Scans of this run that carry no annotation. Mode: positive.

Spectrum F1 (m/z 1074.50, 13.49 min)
msms <- data.frame(m_z = c(657.229, 366.139, 288.156, 1051.539, 1050.686, 1059.512, 1046.164, 1054.504, 1052.440, 204.088),
  abundance = c(1000, 843, 675, 504, 476, 469, 447, 404, 403, 399))

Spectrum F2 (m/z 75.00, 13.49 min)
msms <- data.frame(m_z = c(59.049, 61.027, 69.043, 53.001, 58.060, 60.080, 53.038, 65.039, 71.069, 70.064, 60.047, 61.040, 72.079, 56.052),
  abundance = c(1000, 178, 117, 107, 103, 79, 64, 53, 49, 49, 46, 46, 44, 33))

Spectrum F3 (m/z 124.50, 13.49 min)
msms <- data.frame(m_z = c(118.084, 59.048, 65.038, 58.065, 91.056, 59.072, 77.038, 73.065, 121.027, 72.080, 108.078, 115.054, 109.011, 122.094),
  abundance = c(1000, 880, 812, 639, 349, 331, 295, 270, 235, 233, 232, 227, 191, 168))

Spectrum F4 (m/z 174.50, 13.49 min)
msms <- data.frame(m_z = c(149.023, 158.097, 163.084, 163.040, 133.064, 112.897, 84.959, 119.088, 162.098, 170.095, 130.072, 111.046, 145.092, 91.056),
  abundance = c(1000, 419, 412, 401, 385, 377, 346, 341, 316, 313, 308, 308, 301, 299))

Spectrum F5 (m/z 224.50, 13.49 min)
msms <- data.frame(m_z = c(95.086, 175.150, 109.102, 67.055, 193.160, 81.071, 55.055, 211.169, 205.158, 69.071, 149.025, 83.086, 133.103, 119.087),
  abundance = c(1000, 716, 557, 529, 526, 492, 420, 389, 274, 241, 229, 218, 195, 185))

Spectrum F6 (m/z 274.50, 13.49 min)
msms <- data.frame(m_z = c(149.025, 266.155, 150.027, 268.180, 205.090, 250.179, 265.237, 267.160, 121.029, 270.280, 201.049, 234.192, 253.148, 261.159),
  abundance = c(1000, 158, 138, 58, 57, 51, 36, 33, 32, 31, 29, 27, 26, 26))

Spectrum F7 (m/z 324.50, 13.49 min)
msms <- data.frame(m_z = c(261.055, 260.047, 262.047, 320.292, 295.226, 263.057, 318.282, 277.213, 112.894, 246.031, 313.243, 133.093, 316.244, 309.206),
  abundance = c(1000, 697, 357, 348, 318, 301, 218, 199, 191, 182, 166, 163, 145, 142))

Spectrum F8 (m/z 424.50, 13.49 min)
msms <- data.frame(m_z = c(223.134, 179.106, 414.300, 135.080, 327.232, 409.171, 422.252, 401.162, 224.135, 185.115, 415.312, 413.222, 411.179, 267.160),
  abundance = c(1000, 865, 514, 499, 264, 262, 256, 222, 190, 179, 167, 167, 167, 162))

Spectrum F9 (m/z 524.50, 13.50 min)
msms <- data.frame(m_z = c(281.052, 414.300, 503.109, 510.322, 432.309, 515.300, 501.118, 283.048, 282.053, 504.112, 339.280, 415.047, 415.306, 147.064),
  abundance = c(1000, 657, 435, 304, 281, 276, 272, 239, 212, 207, 203, 202, 202, 180))

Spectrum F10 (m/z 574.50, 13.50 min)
msms <- data.frame(m_z = c(357.280, 358.283, 533.308, 569.328, 375.289, 565.225, 359.125, 529.210, 464.219, 511.195, 551.317, 534.315, 566.231, 465.225),
  abundance = c(1000, 356, 203, 167, 156, 140, 132, 109, 102, 88, 85, 80, 69, 61))

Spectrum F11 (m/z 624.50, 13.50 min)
msms <- data.frame(m_z = c(607.287, 397.079, 608.293, 603.185, 599.247, 617.259, 609.285, 604.188, 610.187, 611.185, 600.253, 398.086, 612.190, 355.074),
  abundance = c(1000, 392, 379, 276, 223, 201, 174, 131, 125, 105, 100, 96, 93, 84))

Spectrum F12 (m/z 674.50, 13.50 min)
msms <- data.frame(m_z = c(665.334, 637.205, 651.355, 657.241, 655.218, 638.213, 653.337, 666.338, 652.346, 645.246, 661.303, 651.263, 668.386, 639.211),
  abundance = c(1000, 970, 772, 726, 396, 354, 317, 307, 292, 276, 271, 230, 214, 205))

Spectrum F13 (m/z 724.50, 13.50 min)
msms <- data.frame(m_z = c(717.316, 711.345, 702.359, 703.282, 715.309, 705.330, 709.357, 120.082, 707.377, 416.212, 714.302, 708.332, 398.208, 719.216),
  abundance = c(1000, 706, 692, 638, 588, 586, 532, 511, 477, 428, 411, 406, 398, 396))

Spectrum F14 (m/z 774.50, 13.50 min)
msms <- data.frame(m_z = c(120.082, 772.453, 758.231, 762.181, 159.093, 129.104, 758.577, 759.238, 668.383, 769.418, 768.495, 760.947, 86.097, 760.326),
  abundance = c(1000, 765, 624, 608, 606, 547, 535, 534, 528, 448, 446, 445, 435, 415))

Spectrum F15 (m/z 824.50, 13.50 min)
msms <- data.frame(m_z = c(120.082, 129.104, 159.094, 820.031, 822.526, 810.428, 136.077, 416.212, 805.598, 809.349, 804.460, 86.097, 813.411, 805.782),
  abundance = c(1000, 567, 539, 478, 452, 433, 427, 411, 408, 401, 400, 388, 385, 367))

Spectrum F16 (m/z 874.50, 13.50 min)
msms <- data.frame(m_z = c(416.213, 120.081, 159.092, 129.104, 702.337, 854.399, 855.486, 854.527, 815.430, 86.097, 248.121, 851.774, 136.076, 857.738),
  abundance = c(1000, 852, 518, 511, 490, 485, 485, 484, 466, 462, 427, 402, 397, 388))

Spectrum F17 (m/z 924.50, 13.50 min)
msms <- data.frame(m_z = c(366.139, 909.368, 908.177, 120.081, 204.088, 912.516, 910.584, 909.575, 911.912, 909.039, 911.614, 274.097, 900.493, 416.222),
  abundance = c(1000, 964, 896, 803, 720, 656, 621, 600, 600, 589, 567, 541, 530, 524))

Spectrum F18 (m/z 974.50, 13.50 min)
msms <- data.frame(m_z = c(416.215, 702.342, 366.143, 657.239, 248.126, 970.513, 972.155, 971.999, 120.082, 971.896, 684.342, 974.498, 970.634, 962.206),
  abundance = c(1000, 440, 420, 417, 388, 379, 325, 312, 303, 289, 277, 262, 261, 259))

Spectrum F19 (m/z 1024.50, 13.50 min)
msms <- data.frame(m_z = c(1006.943, 1005.411, 1005.177, 1006.733, 657.232, 1007.578, 1008.387, 1009.608, 366.140, 1011.295, 1008.164, 1003.733, 1012.453, 1013.332),
  abundance = c(1000, 905, 905, 852, 842, 750, 679, 665, 663, 610, 555, 546, 493, 493))

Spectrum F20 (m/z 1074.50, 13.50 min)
msms <- data.frame(m_z = c(657.231, 366.137, 204.085, 1053.471, 1041.974, 1055.170, 1050.875, 288.156, 1062.435, 1051.586, 658.236, 274.091, 1053.562, 1063.321),
  abundance = c(1000, 914, 607, 604, 566, 550, 549, 530, 518, 516, 512, 510, 506, 498))

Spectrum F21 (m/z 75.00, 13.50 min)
msms <- data.frame(m_z = c(59.047, 61.033, 53.002, 53.996, 58.035, 53.041, 54.034, 73.066, 69.042, 65.040, 64.998),
  abundance = c(1000, 241, 143, 103, 101, 54, 41, 32, 31, 30, 15))

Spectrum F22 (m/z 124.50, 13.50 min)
msms <- data.frame(m_z = c(118.084, 58.063, 65.037, 59.049, 91.052, 108.076, 73.064, 59.071, 103.052, 72.080, 111.074, 114.087, 121.028, 55.052),
  abundance = c(1000, 642, 415, 406, 285, 258, 227, 224, 185, 169, 139, 133, 128, 117))

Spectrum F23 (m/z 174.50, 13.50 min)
msms <- data.frame(m_z = c(149.026, 135.044, 105.070, 156.081, 84.957, 163.039, 93.069, 95.083, 169.085, 157.078, 133.063, 170.101, 121.070, 153.128),
  abundance = c(1000, 777, 601, 577, 567, 540, 540, 502, 462, 409, 408, 390, 388, 371))

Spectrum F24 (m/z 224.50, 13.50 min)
msms <- data.frame(m_z = c(175.148, 95.085, 193.159, 211.172, 81.069, 109.100, 67.053, 55.054, 149.022, 133.101, 83.085, 205.158, 119.085, 69.068),
  abundance = c(1000, 793, 634, 476, 453, 377, 369, 326, 307, 265, 255, 229, 185, 183))

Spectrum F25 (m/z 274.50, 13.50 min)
msms <- data.frame(m_z = c(149.022, 266.150, 150.025, 234.185, 205.088, 250.177, 121.025, 57.069, 267.158, 270.276, 147.116, 251.184, 268.190, 255.177),
  abundance = c(1000, 140, 119, 52, 48, 45, 33, 32, 28, 26, 24, 23, 22, 21))

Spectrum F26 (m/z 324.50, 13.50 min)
msms <- data.frame(m_z = c(260.045, 261.053, 262.049, 295.228, 320.296, 112.893, 263.049, 315.128, 318.278, 98.983, 246.029, 211.144, 321.260, 95.084),
  abundance = c(1000, 810, 535, 499, 484, 401, 271, 246, 227, 200, 199, 196, 193, 190))

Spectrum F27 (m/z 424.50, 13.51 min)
msms <- data.frame(m_z = c(223.134, 179.107, 414.303, 135.082, 295.142, 422.257, 327.236, 409.183, 415.315, 416.270, 401.145, 180.110, 224.140, 411.203),
  abundance = c(1000, 811, 452, 330, 286, 283, 273, 229, 208, 204, 204, 187, 167, 149))

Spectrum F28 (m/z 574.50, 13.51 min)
msms <- data.frame(m_z = c(357.278, 358.283, 565.229, 533.305, 529.202, 569.325, 359.122, 511.196, 464.218, 375.285, 465.221, 551.313, 341.114, 534.312),
  abundance = c(1000, 304, 219, 214, 185, 159, 149, 146, 119, 114, 111, 96, 84, 74))

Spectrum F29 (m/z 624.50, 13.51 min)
msms <- data.frame(m_z = c(607.288, 608.293, 397.078, 599.252, 617.261, 603.189, 609.288, 610.186, 355.066, 581.240, 600.252, 611.186, 604.186, 601.254),
  abundance = c(1000, 383, 319, 284, 258, 249, 180, 158, 152, 143, 106, 106, 98, 96))

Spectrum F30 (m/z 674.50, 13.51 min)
msms <- data.frame(m_z = c(637.204, 665.323, 651.351, 657.239, 655.218, 652.351, 638.218, 660.408, 645.238, 464.280, 663.313, 669.219, 666.341, 653.219),
  abundance = c(1000, 885, 540, 405, 333, 273, 254, 240, 234, 230, 208, 204, 203, 185))

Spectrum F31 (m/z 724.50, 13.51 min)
msms <- data.frame(m_z = c(705.326, 706.347, 701.358, 708.362, 707.332, 702.341, 120.082, 715.300, 675.179, 569.291, 718.391, 719.244, 667.233, 710.390),
  abundance = c(1000, 692, 678, 603, 543, 456, 443, 423, 409, 396, 375, 362, 359, 347))

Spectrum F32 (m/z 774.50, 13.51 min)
msms <- data.frame(m_z = c(772.421, 758.226, 159.089, 120.080, 760.221, 763.407, 129.102, 86.096, 627.336, 761.445, 758.572, 771.194, 771.832, 754.373),
  abundance = c(1000, 895, 829, 799, 741, 705, 622, 576, 535, 521, 471, 471, 458, 452))

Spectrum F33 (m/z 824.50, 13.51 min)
msms <- data.frame(m_z = c(809.400, 129.103, 416.214, 159.092, 120.081, 805.509, 807.411, 86.097, 684.355, 809.148, 816.447, 136.074, 815.440, 803.269),
  abundance = c(1000, 902, 881, 750, 743, 669, 658, 638, 605, 536, 526, 520, 502, 486))

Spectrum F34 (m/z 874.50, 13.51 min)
msms <- data.frame(m_z = c(120.082, 416.215, 159.091, 853.400, 854.454, 702.352, 856.127, 857.914, 852.999, 556.269, 86.096, 762.894, 859.449, 816.422),
  abundance = c(1000, 946, 646, 573, 563, 527, 521, 512, 510, 503, 465, 463, 462, 457))

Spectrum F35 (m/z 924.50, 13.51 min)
msms <- data.frame(m_z = c(657.233, 366.141, 909.407, 911.971, 907.999, 120.080, 909.259, 907.465, 906.788, 910.514, 917.522, 908.533, 911.503, 912.200),
  abundance = c(1000, 861, 808, 808, 702, 698, 656, 654, 645, 633, 611, 609, 587, 565))

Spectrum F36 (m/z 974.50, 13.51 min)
msms <- data.frame(m_z = c(416.214, 702.337, 972.198, 366.138, 972.016, 970.405, 657.235, 971.588, 248.126, 970.718, 972.562, 970.617, 972.744, 120.080),
  abundance = c(1000, 449, 444, 376, 333, 317, 304, 297, 287, 257, 250, 246, 245, 239))

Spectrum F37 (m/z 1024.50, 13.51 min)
msms <- data.frame(m_z = c(657.234, 1006.821, 366.139, 1007.078, 1006.506, 1012.462, 1006.253, 1008.195, 1008.401, 1005.320, 1009.470, 1006.732, 1009.857, 1009.583),
  abundance = c(1000, 887, 824, 804, 799, 779, 779, 779, 778, 759, 732, 683, 636, 628))

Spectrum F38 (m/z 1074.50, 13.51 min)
msms <- data.frame(m_z = c(657.235, 366.141, 204.088, 288.156, 1071.965, 1066.937, 658.251, 1054.813, 1068.392, 274.094, 1043.599, 1062.562, 1052.884),
  abundance = c(1000, 887, 506, 470, 425, 409, 401, 383, 376, 369, 353, 342, 341))

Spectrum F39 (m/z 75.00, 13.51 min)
msms <- data.frame(m_z = c(59.049, 61.037, 53.001, 60.051, 70.064, 69.046, 53.040, 72.079, 60.083, 57.056, 56.051, 58.030, 58.068, 67.053),
  abundance = c(1000, 204, 156, 129, 114, 98, 82, 70, 37, 36, 35, 28, 28, 19))

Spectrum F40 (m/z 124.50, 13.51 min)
msms <- data.frame(m_z = c(118.088, 58.066, 59.050, 59.073, 73.066, 65.039, 119.063, 114.092, 70.067, 72.081, 121.098, 119.089, 91.054, 77.039),
  abundance = c(1000, 507, 458, 288, 271, 256, 202, 189, 188, 151, 144, 143, 143, 139))

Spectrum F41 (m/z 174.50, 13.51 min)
msms <- data.frame(m_z = c(149.027, 163.118, 162.113, 91.057, 135.116, 135.045, 77.038, 115.054, 150.024, 163.042, 84.962, 55.054, 67.055, 73.066),
  abundance = c(1000, 618, 579, 517, 511, 459, 437, 423, 410, 374, 364, 348, 335, 300))

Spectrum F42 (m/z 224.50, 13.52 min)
msms <- data.frame(m_z = c(175.147, 95.084, 193.158, 109.099, 81.069, 211.168, 67.054, 83.084, 133.100, 55.053, 149.023, 205.156, 69.069, 97.100),
  abundance = c(1000, 801, 583, 518, 462, 453, 383, 378, 305, 275, 274, 255, 217, 209))

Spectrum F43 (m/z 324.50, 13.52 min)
msms <- data.frame(m_z = c(260.046, 261.054, 295.223, 262.046, 320.293, 263.050, 321.270, 315.195, 318.279, 232.054, 316.242, 112.896, 277.213, 296.022),
  abundance = c(1000, 976, 515, 463, 358, 264, 251, 221, 218, 202, 197, 188, 178, 178))

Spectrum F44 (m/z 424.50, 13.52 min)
msms <- data.frame(m_z = c(223.134, 179.107, 414.296, 415.306, 135.079, 422.250, 185.117, 269.214, 403.176, 417.210, 421.232, 411.209, 327.232, 221.088),
  abundance = c(1000, 741, 671, 362, 345, 286, 259, 218, 184, 175, 161, 136, 135, 134))

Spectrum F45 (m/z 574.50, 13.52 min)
msms <- data.frame(m_z = c(357.279, 358.282, 533.306, 565.230, 375.288, 359.123, 569.331, 464.218, 529.210, 551.320, 341.113, 465.221, 566.232, 511.199),
  abundance = c(1000, 301, 230, 184, 138, 130, 128, 127, 124, 109, 102, 99, 87, 78))

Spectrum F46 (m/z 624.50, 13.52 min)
msms <- data.frame(m_z = c(607.288, 608.291, 599.246, 397.080, 603.185, 617.260, 609.288, 610.185, 581.239, 355.071, 611.183, 600.248, 415.318, 601.263),
  abundance = c(1000, 367, 352, 336, 332, 250, 245, 176, 154, 146, 139, 130, 105, 83))

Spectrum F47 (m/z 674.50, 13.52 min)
msms <- data.frame(m_z = c(637.200, 651.342, 665.325, 657.229, 638.210, 652.354, 655.219, 666.318, 659.301, 667.341, 667.231, 658.379, 661.307, 464.289),
  abundance = c(1000, 853, 766, 445, 408, 342, 337, 319, 317, 286, 237, 234, 229, 229))

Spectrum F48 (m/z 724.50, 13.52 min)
msms <- data.frame(m_z = c(704.191, 120.079, 705.330, 701.328, 683.182, 627.279, 709.350, 703.340, 416.214, 709.219, 717.354, 712.408, 706.336, 707.367),
  abundance = c(1000, 801, 782, 663, 656, 623, 603, 567, 563, 530, 520, 516, 515, 468))

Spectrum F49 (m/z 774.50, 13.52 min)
msms <- data.frame(m_z = c(758.213, 759.224, 762.725, 561.391, 758.568, 772.456, 763.061, 760.216, 761.439, 159.091, 683.857, 628.348, 758.260, 754.478),
  abundance = c(1000, 833, 622, 607, 583, 542, 521, 520, 500, 488, 475, 417, 416, 414))

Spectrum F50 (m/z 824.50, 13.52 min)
msms <- data.frame(m_z = c(120.080, 159.090, 416.214, 129.101, 86.094, 136.075, 813.408, 805.779, 702.336, 805.453, 762.895, 763.395, 746.387, 807.395),
  abundance = c(1000, 856, 682, 642, 597, 539, 532, 529, 504, 485, 482, 482, 465, 439))

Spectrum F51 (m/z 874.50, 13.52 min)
msms <- data.frame(m_z = c(120.079, 416.214, 854.421, 702.356, 86.096, 856.750, 855.573, 855.155, 852.876, 366.140, 872.469, 159.091, 129.101, 856.631),
  abundance = c(1000, 997, 584, 578, 444, 427, 425, 410, 400, 398, 397, 381, 378, 365))

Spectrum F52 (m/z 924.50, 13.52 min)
msms <- data.frame(m_z = c(910.739, 657.233, 909.290, 909.422, 366.134, 913.446, 921.483, 913.279, 909.831, 120.080, 914.565, 908.028, 912.244, 910.345),
  abundance = c(1000, 951, 945, 878, 851, 824, 813, 797, 754, 716, 676, 675, 675, 662))

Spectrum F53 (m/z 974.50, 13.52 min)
msms <- data.frame(m_z = c(416.212, 702.331, 972.054, 657.228, 366.136, 288.154, 970.402, 120.079, 970.645, 974.502, 972.195, 970.512, 972.876, 970.167),
  abundance = c(1000, 472, 438, 367, 348, 293, 289, 284, 281, 278, 277, 247, 235, 228))

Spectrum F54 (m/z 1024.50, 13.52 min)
msms <- data.frame(m_z = c(1006.611, 1006.744, 416.215, 366.144, 657.240, 1010.503, 1008.179, 1008.481, 1007.535, 1005.456, 1007.075, 1004.966, 1003.985, 1005.314),
  abundance = c(1000, 947, 873, 870, 834, 714, 695, 668, 649, 631, 577, 567, 566, 550))

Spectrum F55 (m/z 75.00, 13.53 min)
msms <- data.frame(m_z = c(59.051, 61.029, 69.046, 53.003, 61.040, 58.067, 51.020, 72.080, 50.019, 53.037, 69.058, 55.055, 65.039, 72.046),
  abundance = c(1000, 136, 135, 131, 120, 104, 77, 61, 57, 53, 45, 40, 36, 30))

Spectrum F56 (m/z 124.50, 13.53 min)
msms <- data.frame(m_z = c(118.087, 58.065, 59.050, 73.065, 65.038, 115.050, 108.071, 72.082, 91.052, 84.961, 121.085, 119.090, 77.037, 59.072),
  abundance = c(1000, 391, 262, 242, 186, 107, 91, 87, 84, 81, 81, 80, 77, 72))

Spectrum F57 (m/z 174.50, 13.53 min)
msms <- data.frame(m_z = c(149.025, 135.044, 93.065, 135.100, 149.115, 171.106, 121.028, 170.096, 131.070, 152.142, 105.067, 163.040, 84.958, 133.101),
  abundance = c(1000, 588, 478, 475, 445, 437, 392, 337, 318, 318, 307, 302, 298, 285))

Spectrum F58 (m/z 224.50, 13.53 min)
msms <- data.frame(m_z = c(175.147, 95.084, 193.158, 211.169, 67.053, 81.069, 109.099, 149.021, 55.053, 133.100, 205.155, 83.085, 119.085, 147.115),
  abundance = c(1000, 664, 662, 489, 380, 361, 349, 279, 270, 243, 198, 188, 176, 164))

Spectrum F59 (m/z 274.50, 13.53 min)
msms <- data.frame(m_z = c(149.023, 266.150, 150.026, 250.175, 205.084, 234.187, 235.170, 256.302, 121.029, 267.154, 57.069, 251.181, 270.280, 189.118),
  abundance = c(1000, 158, 116, 58, 57, 56, 39, 38, 36, 34, 30, 29, 29, 26))

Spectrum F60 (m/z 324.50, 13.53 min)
msms <- data.frame(m_z = c(260.048, 261.053, 262.047, 318.279, 263.049, 277.226, 295.234, 322.246, 313.159, 112.896, 301.135, 281.217, 320.295, 219.168),
  abundance = c(1000, 936, 473, 361, 340, 249, 232, 214, 212, 211, 208, 200, 195, 194))

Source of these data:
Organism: Homo sapiens
Acquired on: TripleTOF 5600+
This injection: material: serum; clinical group: NASH without carcinoma; method: SWATH positive mode
Title: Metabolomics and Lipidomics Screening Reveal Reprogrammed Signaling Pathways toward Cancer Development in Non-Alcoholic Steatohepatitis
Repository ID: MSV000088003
